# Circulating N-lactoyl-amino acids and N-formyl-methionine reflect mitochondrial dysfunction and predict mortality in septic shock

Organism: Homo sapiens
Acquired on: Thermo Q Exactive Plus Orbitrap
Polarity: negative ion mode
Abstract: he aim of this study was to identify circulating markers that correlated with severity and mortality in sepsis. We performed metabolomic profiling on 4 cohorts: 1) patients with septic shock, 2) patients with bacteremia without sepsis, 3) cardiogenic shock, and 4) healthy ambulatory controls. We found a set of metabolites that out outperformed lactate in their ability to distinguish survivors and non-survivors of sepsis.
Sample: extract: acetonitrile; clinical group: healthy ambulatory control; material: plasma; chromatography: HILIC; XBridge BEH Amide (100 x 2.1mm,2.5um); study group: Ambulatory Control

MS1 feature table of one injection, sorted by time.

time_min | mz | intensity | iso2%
6.67 | 209.030 | 1.4e5 | -
6.69 | 347.003 | 4.6e5 | -
6.69 | 114.055 | 3.2e5 | -
6.70 | 159.114 | 8.1e5 | -
6.70 | 643.103 | 6.6e5 | -
6.70 | 86.025 | 4.4e5 | -
6.70 | 73.023 | 2.4e5 | -
6.70 | 101.048 | 2.0e5 | -
6.70 | 116.035 | 1.7e5 | -
6.70 | 74.025 | 1.5e5 | -
6.70 | 123.545 | 9.1e4 | -
6.72 | 292.100 | 7.5e5 | -
6.72 | 203.104 | 6.8e5 | -
6.72 | 663.061 | 6.2e5 | -
6.72 | 82.259 | 6.1e5 | -
6.72 | 157.098 | 5.8e5 | -
6.72 | 77.298 | 5.3e5 | -
6.72 | 73.232 | 5.2e5 | -
6.72 | 369.060 | 5.1e5 | -
6.72 | 293.815 | 4.9e5 | -
6.72 | 681.049 | 4.7e5 | -
6.72 | 426.997 | 4.6e5 | -
6.72 | 168.006 | 4.3e5 | -
6.72 | 215.067 | 4.3e5 | -
6.72 | 288.390 | 4.2e5 | -
6.72 | 337.021 | 4.1e5 | -
6.72 | 169.977 | 3.8e5 | -
6.72 | 625.114 | 3.5e5 | -
6.72 | 284.032 | 3.5e5 | -
6.72 | 244.001 | 3.1e5 | -
6.72 | 311.019 | 2.8e5 | -
6.72 | 348.999 | 2.3e5 | -
6.72 | 255.233 | 2.3e5 | -
6.72 | 183.992 | 1.8e5 | -
6.72 | 973.139 | 1.7e5 | -
6.72 | 824.086 | 1.7e5 | -
6.72 | 294.084 | 1.4e5 | -
6.74 | 505.040 | 5.5e5 | -
6.74 | 366.986 | 4.0e5 | -
6.78 | 397.079 | 3.2e5 | -
6.78 | 348.105 | 1.9e5 | -
6.78 | 403.100 | 1.5e5 | -
6.78 | 135.027 | 1.4e5 | -
6.78 | 149.009 | 9.5e4 | -
6.78 | 112.937 | 8.6e4 | -
6.78 | 283.046 | 8.1e4 | -
6.78 | 396.083 | 6.8e4 | -
6.78 | 105.047 | 6.3e4 | -
6.78 | 158.989 | 4.8e4 | -
6.80 | 205.035 | 3.9e5 | -
6.80 | 636.085 | 9.0e4 | -
6.80 | 606.160 | 8.6e4 | -
6.80 | 118.942 | 7.4e4 | -
6.80 | 391.046 | 6.7e4 | -
6.80 | 120.057 | 5.8e4 | -
6.80 | 607.132 | 5.1e4 | -
6.82 | 391.009 | 3.1e5 | -
6.82 | 307.078 | 2.0e5 | -
6.82 | 219.015 | 1.4e5 | -
6.82 | 224.971 | 7.8e4 | -
6.82 | 145.014 | 7.3e4 | -
6.82 | 223.082 | 4.7e4 | -
6.82 | 936.196 | 3.8e4 | -
6.82 | 84.009 | 3.7e4 | -
6.84 | 85.030 | 3.0e5 | -
6.84 | 190.933 | 1.3e5 | -
6.84 | 627.138 | 1.2e5 | -
6.84 | 191.109 | 1.2e5 | -
6.84 | 141.023 | 6.4e4 | -
6.84 | 291.244 | 6.0e4 | -
6.84 | 235.046 | 5.9e4 | -
6.84 | 372.971 | 5.7e4 | -
6.84 | 519.039 | 5.0e4 | -
6.84 | 239.077 | 4.4e4 | -
6.86 | 305.063 | 2.6e5 | -
6.86 | 91.030 | 2.3e5 | -
6.86 | 209.030 | 1.7e5 | -
6.86 | 665.085 | 1.7e5 | -
6.86 | 401.069 | 1.5e5 | -
6.86 | 703.032 | 1.3e5 | -
6.86 | 130.087 | 8.5e4 | -
6.86 | 337.040 | 6.1e4 | -
6.86 | 217.016 | 4.8e4 | -
6.86 | 335.036 | 4.1e4 | -
6.86 | 152.047 | 3.8e4 | -
6.86 | 256.236 | 3.8e4 | -
6.86 | 637.089 | 3.4e4 | -
6.86 | 312.823 | 3.4e4 | -
6.86 | 281.249 | 3.2e4 | -
6.88 | 449.153 | 7.5e5 | -
6.88 | 294.993 | 4.8e5 | -
6.88 | 272.071 | 1.9e5 | -
6.88 | 250.987 | 1.0e5 | -
6.88 | 74.025 | 9.4e4 | -
6.88 | 407.090 | 8.0e4 | -
6.88 | 283.264 | 7.5e4 | -
6.88 | 741.072 | 4.7e4 | -
6.88 | 674.033 | 4.6e4 | -
6.88 | 148.040 | 4.4e4 | -
6.88 | 90.028 | 4.2e4 | -
6.88 | 538.015 | 4.2e4 | -
6.88 | 84.029 | 3.8e4 | -
6.88 | 233.155 | 3.5e4 | -
6.90 | 87.009 | 5.3e5 | -
6.90 | 129.019 | 4.8e5 | -
6.90 | 100.986 | 1.8e5 | -
6.90 | 280.043 | 1.5e5 | -
6.90 | 293.997 | 1.2e5 | -
6.90 | 224.073 | 7.7e4 | -
6.90 | 122.025 | 6.4e4 | -
6.90 | 527.024 | 4.3e4 | -
6.90 | 207.015 | 4.3e4 | -
6.90 | 157.994 | 3.9e4 | -
6.90 | 295.993 | 3.5e4 | -
6.92 | 191.031 | 1.7e5 | -
6.92 | 190.991 | 9.0e4 | -
6.92 | 191.047 | 5.7e4 | -
6.92 | 261.073 | 4.7e4 | -
6.92 | 213.078 | 4.2e4 | -
6.92 | 242.985 | 4.1e4 | -
6.92 | 162.049 | 3.2e4 | -
6.94 | 335.158 | 6.3e4 | -
6.94 | 191.039 | 6.2e4 | -
6.94 | 649.121 | 5.0e4 | -
6.94 | 341.109 | 4.8e4 | -
6.94 | 143.035 | 4.6e4 | -
6.94 | 189.588 | 4.2e4 | -
6.94 | 368.985 | 4.1e4 | -
6.94 | 192.468 | 4.0e4 | -
6.94 | 658.068 | 3.8e4 | -
6.94 | 80.012 | 3.7e4 | -
6.94 | 719.006 | 3.4e4 | -
6.96 | 73.030 | 5.3e5 | -
6.96 | 87.009 | 4.8e5 | -
6.96 | 335.047 | 4.5e5 | -
6.96 | 147.030 | 3.6e5 | -
6.96 | 503.162 | 1.4e5 | -
6.96 | 196.976 | 1.0e5 | -
6.96 | 687.067 | 9.8e4 | -
6.96 | 221.067 | 9.7e4 | -
6.96 | 563.183 | 9.4e4 | -
6.96 | 115.004 | 8.1e4 | -
6.96 | 725.015 | 6.8e4 | -
6.96 | 190.983 | 5.9e4 | -
6.96 | 293.135 | 5.9e4 | -
6.96 | 299.156 | 5.8e4 | -
6.96 | 141.011 | 5.5e4 | -
6.96 | 185.076 | 5.5e4 | -
6.96 | 709.049 | 5.3e4 | -
6.96 | 731.032 | 4.6e4 | -
6.96 | 123.902 | 4.5e4 | -
6.96 | 247.057 | 4.1e4 | -
6.96 | 427.008 | 3.7e4 | -
6.96 | 530.992 | 3.2e4 | -
6.98 | 99.007 | 7.3e5 | -
6.98 | 433.015 | 3.3e5 | -
6.98 | 448.990 | 1.1e5 | -
6.98 | 351.022 | 7.1e4 | -
6.98 | 473.008 | 6.2e4 | -
6.98 | 348.006 | 3.4e4 | -
7.00 | 92.035 | 6.7e5 | -
7.00 | 357.029 | 2.5e5 | -
7.00 | 191.034 | 9.4e4 | -
7.00 | 515.018 | 7.3e4 | -
7.00 | 373.003 | 6.2e4 | -
7.02 | 154.062 | 1.8e5 | -
7.02 | 190.930 | 6.3e4 | -
7.02 | 227.087 | 4.6e4 | -
7.04 | 342.000 | 6.9e5 | -
7.04 | 137.036 | 1.1e5 | -
7.04 | 253.032 | 1.0e5 | -
7.04 | 74.025 | 9.1e4 | -
7.04 | 191.050 | 7.4e4 | -
7.06 | 307.151 | 1.4e5 | -
7.06 | 143.916 | 1.3e5 | -
7.06 | 86.025 | 1.2e5 | -
7.06 | 313.172 | 1.0e5 | -
7.06 | 569.054 | 9.2e4 | -
7.06 | 591.036 | 8.5e4 | -
7.06 | 553.090 | 7.7e4 | -
7.06 | 575.071 | 6.9e4 | -
7.06 | 300.004 | 4.6e4 | -
7.06 | 134.018 | 4.2e4 | -
7.06 | 635.001 | 4.0e4 | -
7.08 | 120.012 | 5.6e5 | -
7.08 | 191.012 | 3.2e5 | -
7.08 | 91.030 | 2.3e5 | -
7.08 | 112.052 | 1.6e5 | -
7.08 | 276.973 | 8.5e4 | -
7.08 | 343.978 | 5.0e4 | -
7.08 | 425.005 | 4.3e4 | -
7.08 | 523.004 | 4.3e4 | -
7.08 | 413.033 | 3.4e4 | -
7.10 | 260.999 | 7.1e5 | 11
7.10 | 320.062 | 2.5e5 | -
7.10 | 343.002 | 1.5e5 | -
7.10 | 151.984 | 1.4e5 | -
7.10 | 302.052 | 1.1e5 | -
7.10 | 117.016 | 9.2e4 | -
7.10 | 501.023 | 5.4e4 | -
7.10 | 613.018 | 4.6e4 | -
7.12 | 94.981 | 4.0e5 | -
7.12 | 300.991 | 1.7e5 | -
7.12 | 240.015 | 8.7e4 | -
7.12 | 74.007 | 7.1e4 | -
7.12 | 382.994 | 6.5e4 | -
7.12 | 117.997 | 3.7e4 | -
7.12 | 619.036 | 3.6e4 | -
7.12 | 138.037 | 3.3e4 | -
7.14 | 296.038 | 1.8e5 | -
7.14 | 358.976 | 7.0e4 | -
7.14 | 349.089 | 4.9e4 | -
7.16 | 203.068 | 7.2e4 | -
7.16 | 166.015 | 4.0e4 | -
7.16 | 316.965 | 3.9e4 | -
7.18 | 191.012 | 1.2e5 | -
7.18 | 190.933 | 5.8e4 | -
7.18 | 140.012 | 3.8e4 | -
7.18 | 240.001 | 3.7e4 | -
7.18 | 221.060 | 3.3e4 | -
7.20 | 164.978 | 4.3e4 | -
7.22 | 82.954 | 6.9e4 | -
7.22 | 203.104 | 3.7e4 | -
7.24 | 147.030 | 3.4e5 | -
7.24 | 368.059 | 1.0e5 | -
7.24 | 126.905 | 3.5e4 | -
7.24 | 273.891 | 3.4e4 | -
7.27 | 195.051 | 5.0e5 | -
7.27 | 165.040 | 2.7e5 | -
7.27 | 146.046 | 2.5e5 | -
7.27 | 174.041 | 9.7e4 | -
7.27 | 163.025 | 6.6e4 | -
7.27 | 288.950 | 3.6e4 | -
7.29 | 439.033 | 8.0e4 | -
7.31 | 154.062 | 6.0e5 | -
7.31 | 191.056 | 1.6e5 | -
7.31 | 144.975 | 4.7e4 | -
7.31 | 149.045 | 4.3e4 | -
7.33 | 380.958 | 3.5e4 | -
7.35 | 200.945 | 6.9e4 | -
7.35 | 141.011 | 3.7e4 | -
7.37 | 103.004 | 6.3e4 | -
7.37 | 302.147 | 4.4e4 | -
7.37 | 196.054 | 4.1e4 | -
7.39 | 410.988 | 4.3e4 | -
7.42 | 154.062 | 6.5e5 | -
7.42 | 191.013 | 6.1e4 | -
7.42 | 352.946 | 3.7e4 | -
7.46 | 274.141 | 6.7e4 | -
7.46 | 213.002 | 5.6e4 | -
7.46 | 260.125 | 3.6e4 | -
7.50 | 91.030 | 2.2e5 | -
7.52 | 100.986 | 2.3e5 | -
7.52 | 665.215 | 6.5e4 | -
7.54 | 116.973 | 4.7e4 | -
7.57 | 220.945 | 1.2e5 | -
7.57 | 283.139 | 3.5e4 | -
7.59 | 201.136 | 2.3e5 | -
7.59 | 455.007 | 5.7e4 | -
7.61 | 114.980 | 5.8e4 | -
7.63 | 183.016 | 7.3e4 | -
7.65 | 328.984 | 1.1e5 | -
7.67 | 368.976 | 4.1e4 | -
7.67 | 278.987 | 3.3e4 | -
7.67 | 141.023 | 3.2e4 | -
7.72 | 200.986 | 9.1e4 | -
7.72 | 344.959 | 6.1e4 | -
7.72 | 270.943 | 5.6e4 | -
7.72 | 295.005 | 4.5e4 | -
7.72 | 180.952 | 4.0e4 | -
7.72 | 116.960 | 3.4e4 | -
7.74 | 182.032 | 4.3e5 | -
7.74 | 246.981 | 2.9e5 | -
7.74 | 345.015 | 6.7e4 | -
7.74 | 204.913 | 4.8e4 | -
7.76 | 181.010 | 5.9e5 | -
7.76 | 142.996 | 7.4e4 | -
7.76 | 200.955 | 5.5e4 | -
7.76 | 139.026 | 5.3e4 | -
7.76 | 254.961 | 3.3e4 | -
7.78 | 263.013 | 1.4e5 | -
7.78 | 262.955 | 1.2e5 | -
7.78 | 286.974 | 1.0e5 | -
7.78 | 305.023 | 7.7e4 | -
7.78 | 302.948 | 6.8e4 | -
7.78 | 256.961 | 3.3e4 | -
7.80 | 282.958 | 2.0e5 | -
7.80 | 286.912 | 3.8e4 | -
7.83 | 204.971 | 2.0e5 | -
7.83 | 182.989 | 6.0e4 | -
7.83 | 196.984 | 5.7e4 | -
7.83 | 411.043 | 5.0e4 | -
7.83 | 446.964 | 3.7e4 | -
7.85 | 178.973 | 4.2e5 | -
7.85 | 260.976 | 2.1e5 | -
7.85 | 158.970 | 3.3e4 | -
7.87 | 298.932 | 1.0e5 | -
7.87 | 364.961 | 9.0e4 | -
7.87 | 380.935 | 5.6e4 | -
7.89 | 116.929 | 7.2e5 | -
7.89 | 276.950 | 3.5e4 | -
7.91 | 98.949 | 5.6e4 | -
7.98 | 269.123 | 3.8e4 | -
8.00 | 187.120 | 2.0e5 | -
8.02 | 213.086 | 7.4e4 | -
8.02 | 278.000 | 4.1e4 | -
8.04 | 277.089 | 2.5e5 | -
8.04 | 337.111 | 1.8e5 | -
8.04 | 375.066 | 1.1e5 | -
8.04 | 359.093 | 8.2e4 | -
8.04 | 419.114 | 6.8e4 | -
8.04 | 391.041 | 5.2e4 | -
8.04 | 397.048 | 4.5e4 | -
8.04 | 533.204 | 4.2e4 | -
8.06 | 195.086 | 4.2e5 | -
8.06 | 305.048 | 1.6e5 | -
8.06 | 327.176 | 8.8e4 | -
8.06 | 131.035 | 7.9e4 | -
8.06 | 385.172 | 5.2e4 | -
8.06 | 353.085 | 4.0e4 | -
8.06 | 258.082 | 3.9e4 | -
8.06 | 235.079 | 3.8e4 | -
8.06 | 391.180 | 3.8e4 | -
8.06 | 193.035 | 3.7e4 | -
8.06 | 171.075 | 3.3e4 | -
8.06 | 413.023 | 3.3e4 | -
8.08 | 369.198 | 4.7e5 | -
8.08 | 293.063 | 3.1e5 | -
8.08 | 347.216 | 2.1e5 | -
8.08 | 174.102 | 1.2e5 | -
8.08 | 451.201 | 1.1e5 | -
8.08 | 521.328 | 1.0e5 | -
8.08 | 178.059 | 7.9e4 | -
8.08 | 467.175 | 7.2e4 | -
8.08 | 489.157 | 6.7e4 | -
8.08 | 565.292 | 4.4e4 | -
8.08 | 211.060 | 4.0e4 | -
8.08 | 347.070 | 3.5e4 | -
8.10 | 271.081 | 2.5e5 | -
8.10 | 107.046 | 1.4e5 | -
8.10 | 156.078 | 1.1e5 | -
8.10 | 104.036 | 6.8e4 | -
8.10 | 231.063 | 6.1e4 | -
8.10 | 445.193 | 4.1e4 | -
8.10 | 168.078 | 3.5e4 | -
8.12 | 189.124 | 1.4e5 | -
8.12 | 145.092 | 8.3e4 | -
8.12 | 155.046 | 5.9e4 | -
8.12 | 309.037 | 4.6e4 | -
8.14 | 331.100 | 7.7e4 | -
8.14 | 197.093 | 4.2e4 | -
8.14 | 487.177 | 3.9e4 | -
8.14 | 178.072 | 3.5e4 | -
8.16 | 341.192 | 2.7e5 | -
8.16 | 461.151 | 4.0e4 | -
8.16 | 331.182 | 3.8e4 | -
8.18 | 313.089 | 1.6e5 | -
8.18 | 333.079 | 1.4e5 | -
8.18 | 131.046 | 9.5e4 | -
8.18 | 175.072 | 7.7e4 | -
8.18 | 321.060 | 7.0e4 | -
8.18 | 423.195 | 6.8e4 | -
8.18 | 229.081 | 6.7e4 | -
8.18 | 325.162 | 6.1e4 | -
8.18 | 243.075 | 4.8e4 | -
8.18 | 241.086 | 4.8e4 | -
8.18 | 327.201 | 4.7e4 | -
8.18 | 241.117 | 4.7e4 | -
8.18 | 355.208 | 4.4e4 | -
8.18 | 199.106 | 4.3e4 | -
8.18 | 177.040 | 4.0e4 | -
8.18 | 95.980 | 4.0e4 | -
8.18 | 115.921 | 3.7e4 | -
8.18 | 363.174 | 3.4e4 | -
8.20 | 313.186 | 1.9e5 | -
8.20 | 320.063 | 1.0e5 | -
8.20 | 267.094 | 1.0e5 | -
8.20 | 247.166 | 6.5e4 | -
8.20 | 361.111 | 5.6e4 | -
8.20 | 299.170 | 5.5e4 | -
8.20 | 279.073 | 4.8e4 | -
8.20 | 230.076 | 4.4e4 | -
8.20 | 189.088 | 3.8e4 | -
8.20 | 203.057 | 3.5e4 | -
8.20 | 349.097 | 3.4e4 | -
8.22 | 185.091 | 2.2e5 | -
8.22 | 265.057 | 2.0e5 | -
8.22 | 293.176 | 1.8e5 | -
8.22 | 145.092 | 1.3e5 | -
8.22 | 309.105 | 5.8e4 | -
8.22 | 397.042 | 4.6e4 | -
8.22 | 343.100 | 3.4e4 | -
8.22 | 221.031 | 3.3e4 | -
8.24 | 227.101 | 2.7e5 | -
8.24 | 72.993 | 8.8e4 | -
8.24 | 118.051 | 8.5e4 | -
8.24 | 347.060 | 6.3e4 | -
8.24 | 105.019 | 3.8e4 | -
8.24 | 171.139 | 3.6e4 | -
8.28 | 294.179 | 3.9e4 | -
